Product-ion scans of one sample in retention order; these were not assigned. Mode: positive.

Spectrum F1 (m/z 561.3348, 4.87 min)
197.1375 / 14 | 273.1490 / 15 |
293.1684 / 18 | 317.2044 / 18 |
335.2176 / 24 | 424.4842 / 15 |
527.3159 / 17 | 545.3331 / 19 |
559.3147 / 38 | 561.3387 / 100

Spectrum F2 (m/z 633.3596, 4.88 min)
171.1139 / 26 | 227.1253 / 31 |
321.2016 / 41 | 335.2167 / 100 |
336.2250 / 29 | 402.2251 / 28 |
409.2077 / 36 | 419.2388 / 27 |
631.3330 / 30 | 633.3557 / 95

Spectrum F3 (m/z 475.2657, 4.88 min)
137.0554 / 100 | 185.1291 / 66 |
189.1345 / 66 | 227.1250 / 92 |
227.1484 / 89 | 245.1522 / 68 |
253.1481 / 70 | 319.1803 / 99 |
460.3054 / 79 | 473.2450 / 66

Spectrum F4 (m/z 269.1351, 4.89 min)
85.0672 / 7 | 135.1107 / 7 |
138.0990 / 8 | 179.1451 / 7 |
223.1643 / 6 | 235.1682 / 12 |
235.2056 / 9 | 251.2105 / 8 |
267.1506 / 9 | 269.1362 / 100

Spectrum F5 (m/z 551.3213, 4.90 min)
109.0672 / 15 | 125.0988 / 13 |
251.1304 / 13 | 279.1649 / 18 |
309.1658 / 19 | 535.3263 / 14 |
548.3661 / 18 | 549.3004 / 100 |
549.3731 / 27 | 551.3192 / 40

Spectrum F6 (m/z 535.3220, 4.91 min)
193.1201 / 12 | 215.1467 / 14 |
223.1503 / 15 | 349.1646 / 11 |
375.2133 / 11 | 447.2633 / 12 |
475.2646 / 16 | 533.3085 / 60 |
533.3782 / 18 | 535.3268 / 100

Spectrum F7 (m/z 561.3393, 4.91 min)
135.1170 / 10 | 155.1108 / 14 |
161.0953 / 16 | 163.1056 / 15 |
165.1238 / 13 | 377.2330 / 12 |
383.2836 / 13 | 421.2581 / 11 |
559.3337 / 51 | 561.3394 / 100

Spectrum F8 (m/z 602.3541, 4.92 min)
171.1017 / 37 | 227.1262 / 47 |
379.2204 / 30 | 397.2234 / 39 |
413.2155 / 37 | 414.2497 / 68 |
415.2293 / 60 | 569.3262 / 36 |
584.3423 / 33 | 602.3540 / 100

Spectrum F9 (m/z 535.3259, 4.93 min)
95.0845 / 15 | 99.0839 / 16 |
105.0719 / 17 | 184.0712 / 13 |
191.1060 / 18 | 419.2399 / 14 |
516.3010 / 10 | 533.2383 / 20 |
533.2999 / 83 | 535.3262 / 100

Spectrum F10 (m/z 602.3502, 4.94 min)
99.0764 / 34 | 151.1139 / 68 |
170.1158 / 88 | 225.1547 / 34 |
227.1261 / 100 | 407.2564 / 36 |
414.2462 / 36 | 567.3286 / 38 |
584.3307 / 36 | 602.3493 / 67

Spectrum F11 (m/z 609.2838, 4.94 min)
223.0635 / 15 | 245.1468 / 16 |
251.1238 / 26 | 267.1614 / 18 |
423.1918 / 18 | 589.3510 / 15 |
589.4517 / 17 | 607.3085 / 41 |
607.3624 / 19 | 609.2893 / 100

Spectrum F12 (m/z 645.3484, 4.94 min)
227.1265 / 100 | 245.1484 / 35 |
265.1434 / 45 | 317.1586 / 32 |
383.2020 / 34 | 402.2126 / 33 |
435.2307 / 32 | 439.2293 / 36 |
609.3236 / 60 | 643.4069 / 42

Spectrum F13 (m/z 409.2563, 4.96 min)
111.1234 / 8 | 191.1086 / 8 |
193.0869 / 7 | 197.1172 / 7 |
203.1395 / 13 | 223.1289 / 7 |
311.2192 / 9 | 378.1122 / 8 |
407.2583 / 10 | 409.2525 / 100

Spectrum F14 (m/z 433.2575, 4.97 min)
97.0667 / 6 | 163.0698 / 6 |
175.0780 / 8 | 189.0934 / 7 |
191.0995 / 6 | 231.2069 / 8 |
333.1926 / 7 | 417.2872 / 8 |
431.2431 / 14 | 433.2545 / 100

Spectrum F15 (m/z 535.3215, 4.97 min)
184.0773 / 18 | 207.1009 / 16 |
223.0905 / 11 | 309.2001 / 11 |
347.1845 / 12 | 477.2888 / 11 |
519.3326 / 11 | 533.3077 / 62 |
533.3694 / 10 | 535.3218 / 100

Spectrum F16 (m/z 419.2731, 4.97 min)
109.1009 / 9 | 187.1107 / 10 |
229.1459 / 22 | 282.1710 / 9 |
314.2172 / 9 | 377.2235 / 9 |
401.2678 / 14 | 417.2227 / 22 |
417.2546 / 30 | 419.2748 / 100

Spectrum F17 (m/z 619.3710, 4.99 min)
125.0955 / 19 | 197.1133 / 25 |
227.1288 / 37 | 269.9367 / 24 |
307.1961 / 20 | 337.1068 / 27 |
376.2569 / 25 | 403.2463 / 21 |
583.3641 / 29 | 617.3669 / 100

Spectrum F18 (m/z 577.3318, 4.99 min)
139.1122 / 17 | 169.1226 / 31 |
193.1237 / 17 | 211.1375 / 16 |
219.1673 / 15 | 280.2040 / 15 |
355.2096 / 21 | 557.3060 / 15 |
575.3282 / 55 | 577.3294 / 100

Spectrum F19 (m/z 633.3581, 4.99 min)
171.1064 / 89 | 251.1271 / 92 |
267.1556 / 73 | 427.2309 / 89 |
429.2315 / 70 | 558.3246 / 63 |
595.3528 / 85 | 615.3315 / 100 |
631.3240 / 87 | 631.3695 / 89

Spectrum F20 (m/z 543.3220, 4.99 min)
101.0626 / 54 | 185.1291 / 60 |
210.1543 / 50 | 211.1655 / 51 |
213.1143 / 66 | 222.1543 / 55 |
371.2288 / 52 | 527.2857 / 67 |
541.2670 / 55 | 543.3290 / 100

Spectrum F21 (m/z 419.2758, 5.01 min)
107.0890 / 6 | 265.1368 / 5 |
280.2006 / 7 | 291.1412 / 6 |
375.2160 / 7 | 383.2451 / 6 |
401.2650 / 6 | 417.2263 / 8 |
417.2677 / 17 | 419.2698 / 100

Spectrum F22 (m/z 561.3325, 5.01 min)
167.1037 / 14 | 189.1053 / 9 |
191.1025 / 9 | 193.1234 / 11 |
261.1407 / 10 | 277.1438 / 10 |
355.1825 / 9 | 424.4776 / 16 |
559.3217 / 41 | 561.3342 / 100

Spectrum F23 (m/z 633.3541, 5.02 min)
227.1287 / 100 | 399.2322 / 27 |
415.2298 / 70 | 427.2299 / 54 |
445.2466 / 56 | 569.3270 / 36 |
595.3462 / 56 | 631.3360 / 63 |
631.3796 / 32 | 633.3483 / 42

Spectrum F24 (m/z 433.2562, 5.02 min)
91.0521 / 12 | 161.0947 / 12 |
195.1314 / 13 | 197.1205 / 15 |
245.0408 / 12 | 263.2043 / 13 |
303.6877 / 14 | 333.2081 / 20 |
431.2403 / 30 | 433.2523 / 100

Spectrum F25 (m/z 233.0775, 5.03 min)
81.0690 / 10 | 89.0604 / 5 |
158.1091 / 5 | 161.0372 / 2 |
173.1312 / 1 | 179.1402 / 7 |
207.1413 / 7 | 215.1481 / 8 |
215.1726 / 4 | 233.0789 / 100

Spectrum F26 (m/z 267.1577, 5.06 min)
97.0642 / 3 | 141.9928 / 6 |
201.1271 / 6 | 249.1444 / 3 |
249.2178 / 7 | 250.1530 / 5 |
251.2312 / 7 | 265.1723 / 4 |
265.2661 / 13 | 267.1559 / 100

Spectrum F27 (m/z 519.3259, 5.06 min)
166.1623 / 19 | 253.1059 / 22 |
499.2740 / 19 | 501.3095 / 25 |
516.2589 / 22 | 516.2967 / 23 |
516.3323 / 18 | 517.2712 / 61 |
517.3096 / 100 | 519.3214 / 90

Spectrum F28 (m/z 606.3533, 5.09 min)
113.0590 / 39 | 177.0603 / 31 |
227.1270 / 51 | 299.2014 / 41 |
435.2595 / 51 | 603.3651 / 100 |
603.3975 / 84 | 604.2749 / 41 |
604.3882 / 89 | 606.3589 / 56

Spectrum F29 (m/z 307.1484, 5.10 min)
116.1035 / 78 | 119.0797 / 81 |
173.1325 / 100 | 193.1241 / 79 |
195.0969 / 83 | 199.1390 / 82 |
215.1563 / 70 | 244.1752 / 95 |
289.1743 / 73 | 290.1599 / 81

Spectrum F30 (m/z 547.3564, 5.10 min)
191.1474 / 11 | 213.1108 / 12 |
265.1430 / 18 | 333.1718 / 11 |
431.2646 / 12 | 529.3256 / 11 |
544.3075 / 10 | 545.2656 / 23 |
545.3376 / 64 | 547.3572 / 100

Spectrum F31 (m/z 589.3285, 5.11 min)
143.1028 / 51 | 159.0825 / 68 |
181.1179 / 52 | 227.1278 / 80 |
293.2044 / 57 | 307.1520 / 64 |
387.1989 / 54 | 401.2605 / 80 |
571.3079 / 52 | 587.3677 / 100

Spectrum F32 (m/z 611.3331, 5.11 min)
123.0415 / 25 | 124.0839 / 24 |
165.0885 / 36 | 189.1234 / 34 |
227.1228 / 26 | 289.1383 / 25 |
323.1815 / 29 | 421.2783 / 25 |
609.3364 / 68 | 611.3318 / 100

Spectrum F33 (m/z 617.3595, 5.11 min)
227.1704 / 25 | 335.2284 / 37 |
347.1829 / 26 | 363.2161 / 25 |
397.2285 / 25 | 413.2242 / 28 |
584.3242 / 27 | 599.3534 / 27 |
615.3565 / 44 | 617.3618 / 100

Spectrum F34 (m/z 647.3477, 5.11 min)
141.0960 / 58 | 191.1075 / 75 |
227.1232 / 73 | 333.1654 / 64 |
333.1962 / 58 | 335.2174 / 93 |
383.2141 / 69 | 609.3320 / 57 |
645.3726 / 97 | 647.3535 / 100

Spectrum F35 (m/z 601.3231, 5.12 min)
189.1099 / 27 | 227.1275 / 52 |
245.1322 / 18 | 413.2150 / 59 |
414.2134 / 15 | 415.2300 / 23 |
416.2379 / 11 | 583.3063 / 100 |
584.3079 / 24 | 599.3428 / 12

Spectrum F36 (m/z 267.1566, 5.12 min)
109.1059 / 11 | 111.0811 / 6 |
138.9828 / 7 | 189.0078 / 7 |
227.0905 / 7 | 233.1507 / 6 |
237.2341 / 9 | 249.1414 / 7 |
251.2083 / 6 | 267.1549 / 100

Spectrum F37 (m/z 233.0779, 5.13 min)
162.0884 / 16 | 164.1051 / 14 |
173.0927 / 8 | 181.1189 / 8 |
191.0681 / 9 | 233.0754 / 100

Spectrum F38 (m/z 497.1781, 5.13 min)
155.1007 / 11 | 161.0896 / 11 |
183.1015 / 10 | 209.1487 / 16 |
211.1339 / 13 | 217.1615 / 11 |
233.0804 / 13 | 477.3244 / 15 |
495.2891 / 29 | 497.1780 / 100

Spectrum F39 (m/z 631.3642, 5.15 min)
227.1240 / 88 | 261.0437 / 50 |
335.2220 / 61 | 354.2399 / 43 |
369.2238 / 100 | 387.2346 / 59 |
443.2350 / 51 | 517.2729 / 55 |
629.2618 / 50 | 629.3967 / 83

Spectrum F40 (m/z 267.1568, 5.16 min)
123.0794 / 7 | 123.1208 / 7 |
137.1303 / 7 | 165.0939 / 10 |
169.0973 / 6 | 179.1028 / 14 |
179.1428 / 7 | 249.1512 / 14 |
255.0605 / 11 | 267.1547 / 100

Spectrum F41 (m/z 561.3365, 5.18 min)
97.1027 / 22 | 122.1114 / 17 |
167.1100 / 18 | 337.1022 / 17 |
372.2217 / 15 | 401.2335 / 16 |
523.2917 / 18 | 541.3248 / 15 |
559.3232 / 76 | 561.3441 / 100

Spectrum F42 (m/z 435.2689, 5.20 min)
95.0868 / 9 | 209.1134 / 9 |
243.1282 / 9 | 267.1626 / 9 |
299.1678 / 9 | 300.1060 / 9 |
335.1775 / 12 | 416.2206 / 9 |
433.2516 / 16 | 435.2729 / 100

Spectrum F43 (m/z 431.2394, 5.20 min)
107.0868 / 10 | 119.0838 / 61 |
135.0783 / 20 | 211.0903 / 19 |
243.1348 / 14 | 281.1334 / 19 |
415.2076 / 67 | 416.2198 / 14 |
429.2561 / 11 | 431.2393 / 100

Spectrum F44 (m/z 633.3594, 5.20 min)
163.1139 / 34 | 227.1276 / 42 |
333.2026 / 21 | 335.1841 / 23 |
359.2192 / 28 | 391.2174 / 25 |
595.3348 / 20 | 631.3073 / 22 |
631.3621 / 40 | 633.3585 / 100

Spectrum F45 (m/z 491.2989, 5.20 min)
107.0843 / 57 | 127.0771 / 34 |
163.0757 / 33 | 177.0886 / 28 |
177.1269 / 22 | 223.0682 / 24 |
301.1880 / 30 | 333.2013 / 34 |
489.2849 / 94 | 491.3022 / 100

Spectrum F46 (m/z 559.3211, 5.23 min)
221.1103 / 48 | 237.1581 / 56 |
253.1485 / 47 | 299.2612 / 68 |
319.1931 / 66 | 423.2698 / 48 |
523.3481 / 47 | 525.3218 / 51 |
541.3010 / 100 | 557.3291 / 72

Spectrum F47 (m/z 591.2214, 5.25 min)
137.0605 / 50 | 189.0922 / 69 |
203.1074 / 56 | 247.0543 / 100 |
327.1537 / 59 | 335.1765 / 21 |
588.4010 / 33 | 589.3317 / 51 |
589.3975 / 39 | 591.2210 / 50

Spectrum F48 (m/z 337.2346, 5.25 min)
165.0891 / 5 | 167.1100 / 8 |
193.0892 / 4 | 229.0241 / 4 |
239.1657 / 5 | 291.1692 / 6 |
319.2151 / 5 | 320.2213 / 4 |
335.2198 / 100 | 337.2325 / 67

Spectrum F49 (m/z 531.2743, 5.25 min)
143.1116 / 55 | 169.0842 / 54 |
181.0828 / 63 | 249.1459 / 86 |
267.1168 / 55 | 282.1644 / 55 |
333.2080 / 51 | 479.3421 / 54 |
529.2776 / 100 | 529.3422 / 53

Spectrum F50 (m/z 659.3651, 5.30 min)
99.0433 / 79 | 209.1198 / 79 |
227.1248 / 72 | 307.1546 / 62 |
309.1762 / 62 | 415.2354 / 74 |
416.2456 / 59 | 474.2504 / 58 |
623.3372 / 60 | 657.3599 / 100

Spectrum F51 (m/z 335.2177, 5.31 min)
135.1204 / 2 | 170.0906 / 2 |
188.0720 / 2 | 195.0950 / 2 |
229.1493 / 2 | 289.1938 / 3 |
309.1096 / 2 | 319.2061 / 2 |
333.1996 / 3 | 335.2170 / 100

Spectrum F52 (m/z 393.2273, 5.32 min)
123.0429 / 18 | 125.0954 / 17 |
141.0863 / 16 | 151.0784 / 17 |
169.0542 / 18 | 191.1456 / 17 |
199.1366 / 20 | 333.2254 / 18 |
391.1997 / 38 | 393.2268 / 100

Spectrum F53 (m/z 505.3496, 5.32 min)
123.0431 / 12 | 159.1187 / 10 |
221.1535 / 11 | 229.1533 / 9 |
367.1472 / 9 | 409.2622 / 10 |
503.2528 / 12 | 503.2900 / 39 |
503.3341 / 45 | 505.3445 / 100

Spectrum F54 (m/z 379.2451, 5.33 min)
99.0437 / 4 | 177.0512 / 3 |
199.1464 / 3 | 217.1263 / 3 |
302.2227 / 3 | 361.2703 / 8 |
377.1860 / 3 | 377.2262 / 12 |
377.2739 / 3 | 379.2439 / 100

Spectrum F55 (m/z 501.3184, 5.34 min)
113.0619 / 27 | 153.0585 / 25 |
167.1044 / 32 | 263.1282 / 23 |
373.1254 / 23 | 427.2503 / 23 |
453.2405 / 23 | 499.2587 / 40 |
499.2923 / 45 | 501.3119 / 100

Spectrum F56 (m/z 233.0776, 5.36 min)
175.0754 / 20 | 175.1487 / 14 |
195.1330 / 13 | 231.1256 / 18 |
233.0791 / 100

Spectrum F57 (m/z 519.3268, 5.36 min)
125.0632 / 11 | 132.0997 / 9 |
179.1501 / 9 | 198.0937 / 10 |
275.1225 / 9 | 417.2584 / 9 |
459.2578 / 9 | 517.2685 / 29 |
517.3135 / 58 | 519.3220 / 100

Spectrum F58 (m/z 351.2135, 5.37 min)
173.1366 / 20 | 183.1338 / 23 |
191.1121 / 27 | 197.1189 / 21 |
234.1066 / 24 | 279.1158 / 20 |
282.1444 / 21 | 291.1990 / 37 |
349.2067 / 25 | 351.2169 / 100

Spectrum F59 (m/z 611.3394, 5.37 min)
111.0785 / 17 | 127.0736 / 23 |
181.1017 / 16 | 267.1671 / 18 |
273.1887 / 17 | 315.2379 / 22 |
511.3975 / 15 | 578.3724 / 21 |
609.3321 / 18 | 611.3417 / 100

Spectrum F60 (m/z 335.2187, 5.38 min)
95.0852 / 1 | 192.1466 / 1 |
197.1160 / 1 | 200.1515 / 1 |
208.1338 / 1 | 240.1282 / 1 |
273.1864 / 1 | 333.2027 / 3 |
333.2418 / 1 | 335.2179 / 100

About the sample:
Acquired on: maXis
Study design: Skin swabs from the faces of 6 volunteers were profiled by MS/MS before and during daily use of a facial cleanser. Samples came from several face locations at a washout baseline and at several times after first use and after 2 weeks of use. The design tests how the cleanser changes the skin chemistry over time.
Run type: blank
Title: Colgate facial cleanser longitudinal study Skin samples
